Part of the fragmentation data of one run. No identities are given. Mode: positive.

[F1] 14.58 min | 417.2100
119.0325 | 1000
120.0308 | 728
121.0126 | 200
157.0140 | 83
279.0840 | 101
296.0780 | 179
297.0873 | 299
347.2037 | 108
361.1398 | 146
399.2238 | 261

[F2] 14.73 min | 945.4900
493.2955 | 86
494.2845 | 125
742.3528 | 83
760.4689 | 110
778.4250 | 65
809.6471 | 73
892.5477 | 55
910.5394 | 122
927.5630 | 175
928.6188 | 1000

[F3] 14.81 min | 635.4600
574.4791 | 33
575.4230 | 149
617.5371 | 599
618.4097 | 1000
619.1456 | 39

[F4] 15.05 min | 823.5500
235.0513 | 77
247.1282 | 22
279.0946 | 30
291.1765 | 87
335.2350 | 51
763.5050 | 1000
764.1392 | 34
805.6924 | 27
806.5483 | 582
807.5292 | 168

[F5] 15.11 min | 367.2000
233.1500 | 30
261.1450 | 270
269.1265 | 74
279.1554 | 19
297.1215 | 847
303.2282 | 52
315.1320 | 63
331.2226 | 742
339.2044 | 59
367.1989 | 1000

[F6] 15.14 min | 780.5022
235.0638 | 115
279.0882 | 52
291.1983 | 138
335.2105 | 84
637.3392 | 40
719.5694 | 56
720.5284 | 608
762.6072 | 61
763.5145 | 1000
764.1769 | 37

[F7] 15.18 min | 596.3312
184.0726 | 1000

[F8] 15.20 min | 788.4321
184.0035 | 459
184.9527 | 35
393.1738 | 43
419.1667 | 97
603.5121 | 234
619.2943 | 42
659.3418 | 23
677.3641 | 346
753.3790 | 1000
754.0616 | 30

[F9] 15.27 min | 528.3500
385.2643 | 63
386.2632 | 155
387.2658 | 270
485.3369 | 1000
509.2869 | 20
510.2967 | 48

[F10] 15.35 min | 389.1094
297.0541 | 300
333.1318 | 602
343.1758 | 191
351.1718 | 294
352.1939 | 219
353.2075 | 689
361.1996 | 223
370.3238 | 238
371.2147 | 1000
372.2754 | 258

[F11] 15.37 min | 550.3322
265.1292 | 131
409.2988 | 42
462.0282 | 63
463.2069 | 56
506.3592 | 112
507.2546 | 643
514.4296 | 56
532.3542 | 226
533.3599 | 1000
541.5584 | 274

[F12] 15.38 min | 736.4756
235.0534 | 91
247.1494 | 27
279.0869 | 40
291.1799 | 132
335.2235 | 69
593.3245 | 44
675.5059 | 32
676.4811 | 387
719.4581 | 1000
720.3094 | 34

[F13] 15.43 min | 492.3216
184.0734 | 123
363.2848 | 377
364.2885 | 218
386.3077 | 223
421.3257 | 125
422.3275 | 245
455.3471 | 662
456.2816 | 109
456.3497 | 787
492.3259 | 1000

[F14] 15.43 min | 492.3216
363.3285 | 24
421.3159 | 76
422.3799 | 47
436.2257 | 74
456.3275 | 28
474.3516 | 112
475.3160 | 1000
483.7069 | 35

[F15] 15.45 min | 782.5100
184.0065 | 98
235.0336 | 215
236.0343 | 103
291.1735 | 206
292.1822 | 194
336.2264 | 114
599.4844 | 118
723.5248 | 647
764.4986 | 500
765.5101 | 1000

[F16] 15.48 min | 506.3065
265.1504 | 82
325.0334 | 29
407.1601 | 63
408.2673 | 22
469.2477 | 24
488.3514 | 100
489.3271 | 1000

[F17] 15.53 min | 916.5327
238.9622 | 101
247.1294 | 141
283.0108 | 530
291.1575 | 606
317.1826 | 77
327.0403 | 185
335.1992 | 274
371.0207 | 77
773.4487 | 127
899.5103 | 1000

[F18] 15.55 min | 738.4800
235.0400 | 183
236.0627 | 95
291.1768 | 189
292.1645 | 193
293.1920 | 96
336.2129 | 96
337.2320 | 82
595.3212 | 88
720.4954 | 185
721.4728 | 1000

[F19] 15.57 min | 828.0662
291.1930 | 22
339.9642 | 398
453.9688 | 1000
628.5726 | 51
809.5817 | 26
811.0278 | 555

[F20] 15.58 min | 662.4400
205.0500 | 59
291.1768 | 205
335.2109 | 137
491.2636 | 176
550.3124 | 141
551.3251 | 445
617.4093 | 1000
618.3885 | 94
644.4349 | 51
645.3885 | 164

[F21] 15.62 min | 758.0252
91.0024 | 79
184.0726 | 1000
218.7475 | 88
340.0025 | 981
369.2669 | 65
461.2874 | 85
576.8704 | 81
606.4683 | 90
645.4469 | 75
658.8333 | 80

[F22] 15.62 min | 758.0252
183.9861 | 548
339.9280 | 1000
503.0345 | 34
603.5416 | 35
659.7018 | 40
698.5461 | 72
712.3856 | 33
739.3671 | 67
740.2807 | 118
741.0991 | 184

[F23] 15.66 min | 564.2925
119.0849 | 1000
133.0645 | 120
133.0848 | 70
282.3405 | 58
291.7049 | 73
367.1668 | 452
421.4135 | 65
421.9137 | 68
423.1937 | 565
546.2703 | 63

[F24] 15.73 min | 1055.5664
361.2195 | 280
413.2364 | 479
502.2673 | 699
554.2338 | 1000
554.9815 | 39

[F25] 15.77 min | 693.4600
235.0527 | 152
236.0625 | 72
279.0882 | 71
280.0847 | 47
291.1831 | 152
292.1623 | 158
335.2460 | 79
336.2153 | 114
550.2952 | 111
676.4661 | 1000

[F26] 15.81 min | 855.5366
340.1960 | 227
440.3311 | 236
484.3567 | 344
528.3983 | 462
572.4304 | 342
616.4476 | 371
704.5107 | 1000
720.4886 | 212
721.4565 | 218
764.5264 | 565

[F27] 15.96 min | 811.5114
296.1606 | 392
340.2034 | 282
440.3257 | 285
471.3193 | 252
484.3573 | 595
515.3348 | 260
528.3883 | 442
572.4147 | 466
660.4819 | 1000
720.5085 | 585

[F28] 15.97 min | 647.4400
235.0259 | 161
247.1372 | 43
279.0640 | 76
291.1651 | 244
323.0954 | 48
335.1710 | 131
505.2295 | 160
587.3917 | 550
630.3674 | 1000
631.3938 | 669

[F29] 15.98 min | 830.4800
247.1264 | 208
283.0267 | 311
284.0555 | 159
285.0383 | 457
291.1952 | 658
292.1945 | 222
329.0637 | 167
335.2268 | 338
812.4633 | 795
813.4859 | 1000

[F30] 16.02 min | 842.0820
339.9676 | 312
440.0930 | 24
468.0145 | 1000
485.9828 | 31
656.5709 | 47
657.6391 | 26
731.4502 | 31
823.6341 | 21
825.0179 | 434

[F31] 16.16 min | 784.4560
195.0040 | 119
239.0037 | 131
247.1790 | 177
283.0392 | 719
291.1948 | 752
327.0797 | 231
335.2147 | 413
371.0930 | 99
641.3178 | 300
767.4711 | 1000

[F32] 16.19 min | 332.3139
74.0833 | 50
85.1143 | 37
122.0418 | 1000
284.2570 | 171
314.2605 | 179
315.3085 | 26
332.3169 | 584

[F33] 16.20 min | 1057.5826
387.2775 | 612
388.3083 | 21
389.2338 | 143
510.2896 | 30
528.2645 | 1000
529.2712 | 54
530.2787 | 360

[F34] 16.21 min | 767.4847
296.1669 | 460
340.2151 | 315
440.3208 | 524
471.3434 | 364
484.3649 | 450
528.3989 | 552
616.4644 | 1000
633.4109 | 269
676.4749 | 531
750.4842 | 252

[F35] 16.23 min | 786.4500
184.0077 | 445
247.1440 | 153
283.0302 | 127
285.0320 | 484
291.1466 | 577
329.0717 | 185
335.2065 | 288
643.2870 | 238
768.4907 | 285
769.4466 | 1000

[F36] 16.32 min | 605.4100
235.0715 | 256
279.0946 | 112
291.1958 | 243
292.1949 | 155
335.2249 | 171
336.2362 | 118
461.2309 | 333
462.2258 | 235
587.4052 | 478
588.4165 | 1000

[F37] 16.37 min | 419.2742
159.0611 | 23
363.1750 | 1000
401.1646 | 107
419.2711 | 812

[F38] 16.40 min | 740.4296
150.9396 | 121
194.9647 | 118
238.9824 | 122
247.1613 | 183
283.0114 | 603
291.1808 | 737
327.0245 | 208
335.1943 | 386
597.2602 | 362
723.4181 | 1000

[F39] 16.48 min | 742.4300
152.9393 | 159
247.1360 | 158
283.0540 | 120
285.0238 | 506
291.1956 | 644
329.0606 | 191
335.2090 | 352
599.2971 | 353
724.4962 | 189
725.4154 | 1000

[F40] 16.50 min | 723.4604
296.1945 | 541
340.2274 | 412
427.3297 | 268
440.3549 | 449
471.3333 | 410
484.3882 | 589
515.3864 | 347
572.4449 | 1000
632.4830 | 496
706.4940 | 355

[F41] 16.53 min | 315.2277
117.0487 | 580
133.0245 | 581
165.0147 | 605
177.0459 | 202
187.0596 | 251
209.0727 | 1000
227.0910 | 185
245.1183 | 428
259.1152 | 165
297.1625 | 580

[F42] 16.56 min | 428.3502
299.0715 | 293
318.9023 | 117
340.9595 | 156
354.3991 | 112
355.1758 | 299
381.2146 | 89
382.2040 | 1000
397.2626 | 107
410.2697 | 249
411.1985 | 302

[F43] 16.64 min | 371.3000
227.0618 | 334
228.0599 | 438
315.1383 | 69
353.3061 | 146
354.2111 | 1000
355.0318 | 112

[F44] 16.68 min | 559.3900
416.2383 | 65
417.2328 | 51
418.2339 | 173
499.3388 | 160
541.3736 | 33
542.3200 | 1000

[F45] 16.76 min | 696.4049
150.9467 | 321
194.9837 | 98
238.9803 | 109
247.1589 | 126
283.0298 | 605
291.1855 | 689
327.0509 | 210
335.2043 | 387
553.2344 | 623
679.3723 | 1000

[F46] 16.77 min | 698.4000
152.9409 | 260
241.0014 | 79
247.1267 | 103
285.0373 | 445
291.1715 | 531
329.0791 | 140
335.2141 | 274
373.1007 | 78
555.2330 | 477
681.4001 | 1000

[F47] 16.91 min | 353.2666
227.0723 | 1000
291.2011 | 278
297.1109 | 584
307.1561 | 96
309.1972 | 109
315.1982 | 226
317.1902 | 81
325.1930 | 101
335.2045 | 529
336.2332 | 125

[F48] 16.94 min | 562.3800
235.0533 | 44
236.0708 | 36
237.0414 | 32
291.1906 | 37
292.1924 | 51
293.1750 | 51
418.2025 | 111
419.2032 | 200
544.3309 | 78
545.3900 | 1000

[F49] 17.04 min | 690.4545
184.0371 | 322
305.2345 | 171
447.2975 | 175
505.3606 | 143
549.4157 | 172
587.4955 | 506
617.3237 | 338
655.4105 | 282
672.2928 | 1000
673.3525 | 706

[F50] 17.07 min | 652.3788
150.9586 | 408
209.0751 | 143
239.0094 | 105
247.1669 | 116
283.0516 | 490
291.2062 | 543
327.0710 | 200
335.2105 | 380
509.2149 | 1000
635.3420 | 897

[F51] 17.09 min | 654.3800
150.9490 | 303
152.9416 | 351
285.0442 | 462
291.1963 | 665
335.2151 | 467
510.2219 | 604
511.2099 | 1000
597.3521 | 333
636.3800 | 730
637.3445 | 879

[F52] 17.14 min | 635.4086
296.1774 | 488
340.2151 | 421
427.3243 | 291
441.3448 | 383
471.3349 | 667
484.3739 | 1000
544.3976 | 319
572.3879 | 281
617.4476 | 484
618.4171 | 537

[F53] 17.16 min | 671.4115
237.0481 | 86
259.1242 | 73
293.0944 | 68
323.1501 | 78
379.1908 | 218
559.2830 | 51
615.3538 | 1000
633.3510 | 95
653.3782 | 282
654.1493 | 66

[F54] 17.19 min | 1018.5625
209.0883 | 24
265.1022 | 113
493.1912 | 432
549.3837 | 489
777.3806 | 1000
778.3561 | 30
793.4424 | 83
833.4512 | 724
834.1711 | 21
1001.4562 | 303

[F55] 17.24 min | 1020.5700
493.3422 | 187
494.2692 | 339
495.2283 | 252
550.3055 | 401
551.3707 | 249
778.4601 | 677
779.4156 | 1000
834.5062 | 235
835.4781 | 829
1003.4968 | 403

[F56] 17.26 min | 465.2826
353.1891 | 181
363.1613 | 83
383.1838 | 95
391.3022 | 128
409.1281 | 176
419.2829 | 108
429.2718 | 94
437.2560 | 1000
447.2451 | 473
448.1759 | 163

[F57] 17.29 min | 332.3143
74.0814 | 67
86.0666 | 33
118.1159 | 30
122.0440 | 1000
284.2798 | 547
314.2982 | 472
315.1984 | 23

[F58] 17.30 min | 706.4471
184.0027 | 224
235.0228 | 84
305.2015 | 110
349.2025 | 60
549.2719 | 61
633.3630 | 81
637.4276 | 62
671.4324 | 167
688.4009 | 109
689.4493 | 1000

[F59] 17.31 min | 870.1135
339.9433 | 151
496.0801 | 1000
514.0386 | 72
853.1183 | 193

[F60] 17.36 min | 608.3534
150.9587 | 207
165.0441 | 95
209.0657 | 83
253.0879 | 67
283.0501 | 277
291.1953 | 268
335.2202 | 111
465.1825 | 1000
552.3472 | 69
591.3477 | 445

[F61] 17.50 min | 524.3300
184.0344 | 1000
185.0089 | 96
505.3528 | 281
506.3480 | 114

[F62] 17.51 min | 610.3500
121.0643 | 191
147.0797 | 53
151.0149 | 189
152.0183 | 50
153.0120 | 1000
165.0903 | 219
197.0378 | 58
209.1160 | 66
247.2045 | 195
291.2306 | 254

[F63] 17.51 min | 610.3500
152.9445 | 224
165.0405 | 98
209.0303 | 90
285.0287 | 285
291.1919 | 276
335.2056 | 122
466.1912 | 191
467.1705 | 1000
592.3406 | 121
593.3292 | 467

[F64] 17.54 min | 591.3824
239.1242 | 194
296.1760 | 501
383.2707 | 181
427.3060 | 535
440.3342 | 1000
457.2999 | 173
485.3658 | 279
515.3619 | 466
528.3637 | 241
574.4233 | 466

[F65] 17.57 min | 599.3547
221.0533 | 164
305.2014 | 33
323.1364 | 48
347.1949 | 50
395.2234 | 118
437.2502 | 374
543.2839 | 1000
544.3593 | 35
581.2520 | 74
582.3361 | 63

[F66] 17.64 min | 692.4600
184.0256 | 449
291.2014 | 114
563.3630 | 212
600.4252 | 90
601.3755 | 431
618.3699 | 232
619.3582 | 1000
657.4495 | 350
674.3801 | 243
675.4244 | 948

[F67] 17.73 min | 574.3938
165.0163 | 77
184.0152 | 82
235.0533 | 75
249.0808 | 127
291.1985 | 262
335.2400 | 112
417.1860 | 213
431.2195 | 552
556.4707 | 91
557.3859 | 1000

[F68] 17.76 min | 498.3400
104.0505 | 50
184.0289 | 192
185.0094 | 93
186.0297 | 48
441.2190 | 46
442.2065 | 47
452.2946 | 36
478.3710 | 40
479.3501 | 253
480.3504 | 1000

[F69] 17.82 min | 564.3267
150.9691 | 134
165.0334 | 34
209.0670 | 74
239.0199 | 24
283.0482 | 99
291.2039 | 50
327.0901 | 33
335.2420 | 53
421.1500 | 1000
547.3356 | 243

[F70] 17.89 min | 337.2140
107.0792 | 23
149.0299 | 28
201.0657 | 94
281.1190 | 1000
281.9580 | 23
301.2485 | 139
302.2391 | 84
309.1823 | 53
319.2517 | 436
320.2902 | 222

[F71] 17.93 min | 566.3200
152.9540 | 116
165.0320 | 34
209.0589 | 76
285.0423 | 97
291.1957 | 56
329.0983 | 32
335.2247 | 46
422.2212 | 83
423.1532 | 1000
549.3137 | 269

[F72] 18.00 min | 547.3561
378.1885 | 267
383.1985 | 286
396.2682 | 424
399.2179 | 128
413.2266 | 161
424.2802 | 178
441.3192 | 752
471.3488 | 1000
484.2832 | 328
530.3462 | 455

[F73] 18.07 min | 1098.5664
569.3173 | 117
572.3832 | 99
703.3995 | 530
987.4822 | 1000
1013.8172 | 151
1052.8717 | 84
1063.4712 | 79
1068.3619 | 94
1080.6199 | 207
1081.6877 | 80

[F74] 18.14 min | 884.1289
339.9764 | 129
510.1029 | 1000
528.0612 | 81
867.0364 | 110

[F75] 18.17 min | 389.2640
129.0296 | 234
129.9778 | 22
315.1971 | 1000
319.1510 | 80
333.1263 | 49
343.1749 | 100

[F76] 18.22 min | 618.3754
289.1027 | 68
291.1529 | 61
433.2104 | 46
461.2685 | 77
475.3519 | 57
531.2612 | 279
573.3779 | 74
583.4306 | 46
600.4686 | 196
601.4014 | 1000

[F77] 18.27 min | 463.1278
196.9561 | 272
389.1828 | 1000
407.2086 | 767
417.2857 | 400
420.2862 | 341
427.2473 | 327
431.2854 | 393
435.2982 | 368
445.2675 | 970
446.1797 | 225

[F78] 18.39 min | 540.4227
181.0005 | 24
225.0806 | 133
270.2355 | 54
281.1259 | 309
286.2265 | 22
358.1965 | 250
496.4957 | 40
522.4190 | 894
523.4395 | 255
540.4285 | 1000

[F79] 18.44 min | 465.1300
171.1016 | 901
172.0895 | 557
271.2059 | 165
283.1276 | 289
391.1508 | 380
395.1755 | 161
409.2058 | 452
419.2735 | 132
447.3148 | 607
448.3177 | 1000

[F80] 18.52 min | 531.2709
119.0295 | 78
235.0852 | 105
307.0699 | 135
390.2987 | 102
391.2589 | 1000
398.1857 | 80
411.1566 | 125
412.1681 | 154
514.3467 | 196
515.3563 | 139

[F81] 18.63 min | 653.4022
259.1330 | 216
335.0315 | 185
391.1098 | 309
597.3086 | 644
598.3675 | 159
618.3964 | 182
623.2786 | 150
635.2698 | 1000
636.2986 | 584
637.1665 | 208

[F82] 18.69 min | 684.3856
184.0267 | 57
419.2962 | 88
429.0975 | 130
475.3353 | 29
493.3366 | 28
573.3384 | 221
595.9087 | 21
649.4023 | 29
666.7214 | 167
667.3733 | 1000

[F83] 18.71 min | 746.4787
184.0210 | 404
561.2324 | 68
599.3401 | 468
605.5695 | 582
617.3103 | 1000
655.3868 | 551
673.3261 | 376
711.4598 | 562
728.3270 | 82
729.4512 | 233

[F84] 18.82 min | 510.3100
184.0344 | 126
247.0847 | 90
248.0766 | 24
367.2969 | 242
368.3012 | 215
369.2770 | 1000
369.9286 | 42
453.2946 | 24
492.3820 | 191
493.3797 | 75

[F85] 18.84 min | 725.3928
333.3864 | 297
340.0561 | 219
351.3256 | 1000
362.3279 | 61
364.2658 | 289
365.3234 | 223
627.5711 | 202
666.5583 | 120
707.4628 | 352
708.3729 | 677

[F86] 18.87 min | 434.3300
124.9998 | 33
263.1601 | 49
333.1654 | 33
333.2385 | 985
334.2412 | 208
363.2485 | 170
364.2495 | 44
403.3159 | 75
415.3213 | 64
434.3306 | 1000

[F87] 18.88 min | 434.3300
333.2176 | 1000
334.2020 | 376
363.2292 | 661
364.2148 | 260
403.3098 | 110
404.2925 | 81
415.3096 | 145
416.3045 | 146

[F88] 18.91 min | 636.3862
184.0186 | 28
188.0331 | 27
203.0423 | 94
259.1292 | 1000
379.2189 | 24
581.3473 | 167
618.4393 | 48
619.3789 | 97

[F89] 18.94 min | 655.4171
183.9991 | 52
259.0829 | 170
298.2802 | 38
581.4002 | 121
599.2513 | 263
637.3861 | 1000
638.1662 | 103

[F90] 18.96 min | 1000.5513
265.0903 | 78
475.2322 | 132
549.3089 | 1000
569.3406 | 141
741.4123 | 558
759.3896 | 655
793.5591 | 121
833.4776 | 454
965.6160 | 264
982.7011 | 97

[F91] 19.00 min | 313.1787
131.8685 | 41
253.9280 | 36
257.1146 | 61
268.2620 | 481
273.7321 | 36
313.1789 | 1000

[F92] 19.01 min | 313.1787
201.0502 | 110
229.1220 | 63
239.2208 | 70
257.0955 | 1000
267.1993 | 358
268.2528 | 739
271.1822 | 87
281.2314 | 79
285.1591 | 73
295.1661 | 632

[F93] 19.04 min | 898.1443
339.9624 | 114
524.0681 | 1000
542.0922 | 95
881.1223 | 103

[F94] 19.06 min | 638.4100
188.0349 | 31
203.0631 | 93
259.1376 | 1000
260.1273 | 225
379.2225 | 22
581.3583 | 129
582.3659 | 79

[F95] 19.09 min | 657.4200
299.3471 | 99
597.3509 | 133
599.3334 | 98
601.4752 | 166
611.3812 | 189
622.4689 | 92
627.3760 | 247
639.3052 | 1000
640.2548 | 610
641.3820 | 99

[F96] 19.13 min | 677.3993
184.0218 | 52
595.3666 | 26
617.4483 | 801
621.4210 | 29
647.5399 | 50
659.6185 | 92
660.4624 | 1000

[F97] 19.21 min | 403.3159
251.1313 | 313
303.2032 | 109
311.2395 | 26
315.2109 | 192
321.2540 | 50
329.2634 | 32
333.2470 | 1000
343.3120 | 33
347.1147 | 166
385.2502 | 148

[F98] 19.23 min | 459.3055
290.1608 | 239
311.1392 | 289
325.1652 | 370
339.1983 | 224
366.2542 | 299
383.2346 | 1000
396.2392 | 639
403.1624 | 541
441.2902 | 194
442.3040 | 687

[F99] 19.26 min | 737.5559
263.2985 | 168
552.5812 | 147
562.3304 | 165
618.4208 | 303
639.5464 | 298
667.3716 | 146
677.5464 | 363
701.6277 | 170
719.5031 | 1000
720.4547 | 935

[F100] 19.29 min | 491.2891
183.0689 | 106
193.0991 | 161
221.1045 | 356
239.1269 | 237
399.2703 | 36
417.1804 | 279
435.2146 | 1000
447.2996 | 142
455.2854 | 146
473.2684 | 665

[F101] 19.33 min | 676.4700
119.0849 | 445
120.0883 | 115
133.0640 | 66
133.0851 | 22
151.0148 | 22
184.0724 | 1000

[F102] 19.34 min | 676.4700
183.9999 | 271
545.2953 | 139
546.2742 | 643
547.3060 | 557
564.2667 | 307
585.3802 | 133
602.4014 | 498
603.3461 | 972
641.4330 | 295
659.2769 | 1000

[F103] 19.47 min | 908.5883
509.7148 | 98
648.6481 | 129
723.6057 | 93
752.1030 | 111
846.6226 | 92
871.3069 | 133
872.4291 | 122
873.4522 | 170
890.5748 | 1000
891.7190 | 210

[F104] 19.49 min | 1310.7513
638.5741 | 64
733.9506 | 64
822.9291 | 52
968.4437 | 101
1250.6888 | 91
1254.7218 | 194
1265.2776 | 42
1274.7854 | 87
1292.6022 | 175
1310.7643 | 1000

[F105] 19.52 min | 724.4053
361.2427 | 275
364.2289 | 1000
637.3441 | 124
668.4709 | 82
675.5201 | 64
689.4864 | 78
690.5628 | 70
694.4374 | 74
706.4250 | 432
707.4744 | 462

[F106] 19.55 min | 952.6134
692.5709 | 334
710.4919 | 234
711.2161 | 220
867.6667 | 378
883.3645 | 223
892.5430 | 251
896.4852 | 210
917.6190 | 310
934.5814 | 1000
935.7138 | 861

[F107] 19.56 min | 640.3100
219.1731 | 1000
220.1765 | 247
324.3052 | 468
325.3087 | 88
338.0255 | 72
339.0267 | 108
395.0895 | 103
527.1838 | 129
528.1859 | 189
584.2489 | 204

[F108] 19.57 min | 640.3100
219.1461 | 25
324.3014 | 132
325.2936 | 26
527.3019 | 87
528.2849 | 52
582.3178 | 122
583.3405 | 1000
584.2621 | 907
584.9700 | 43

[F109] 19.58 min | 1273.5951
469.1236 | 26
525.1877 | 156
581.2512 | 414
637.3460 | 1000

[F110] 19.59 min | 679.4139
184.0355 | 58
401.2658 | 47
618.5172 | 26
619.4845 | 115
623.4368 | 51
649.3217 | 68
660.7878 | 23
661.4902 | 131
662.4809 | 1000

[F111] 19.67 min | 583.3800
219.1426 | 1000
454.1902 | 22
510.2864 | 23
526.2029 | 113
527.2252 | 670
566.3484 | 33

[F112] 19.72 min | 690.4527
505.2675 | 106
543.3761 | 73
561.2615 | 1000
599.4373 | 178
616.6425 | 139
617.3478 | 867
655.5062 | 131
672.5509 | 84
673.4731 | 162
681.7172 | 312

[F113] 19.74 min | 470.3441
226.1877 | 21
270.2418 | 501
288.2085 | 94
316.2752 | 35
413.0648 | 47
414.0704 | 223
415.0854 | 46
426.3008 | 23
452.3395 | 1000
453.2982 | 88

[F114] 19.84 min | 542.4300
195.0580 | 176
196.0635 | 140
281.1358 | 338
282.1267 | 418
283.1347 | 144
358.1907 | 543
359.2041 | 1000
360.1963 | 501
524.4228 | 121
525.3528 | 135

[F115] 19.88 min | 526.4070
211.0796 | 60
267.1320 | 47
326.1698 | 76
344.1827 | 1000
385.2634 | 196
469.1042 | 48
470.1288 | 239
471.1952 | 76
508.3375 | 140
509.3857 | 107

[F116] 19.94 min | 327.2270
211.1237 | 111
245.2125 | 100
250.9647 | 348
271.1309 | 715
281.2393 | 217
283.2766 | 104
285.1980 | 132
291.2694 | 97
299.1744 | 244
309.2188 | 1000

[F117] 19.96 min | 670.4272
485.4267 | 126
597.3185 | 137
614.3734 | 719
634.3990 | 128
635.5140 | 303
640.4271 | 537
652.4041 | 762
653.4297 | 1000
654.8376 | 139
661.3221 | 147

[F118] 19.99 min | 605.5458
184.0248 | 397
247.1754 | 191
265.1960 | 1000
267.2974 | 325
321.2125 | 176
491.2228 | 205
531.4694 | 213
532.3439 | 136
587.3743 | 426
588.3860 | 897

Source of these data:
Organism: Homo sapiens
Acquired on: LTQ Orbitrap Velos
Preparation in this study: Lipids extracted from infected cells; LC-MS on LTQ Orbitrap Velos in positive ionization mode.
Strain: 2B4
Dose: MOI 5
Time: 48 h post-infection
Method: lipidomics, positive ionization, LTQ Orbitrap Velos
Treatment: icSARS-CoV infection
Material: cells
Dataset: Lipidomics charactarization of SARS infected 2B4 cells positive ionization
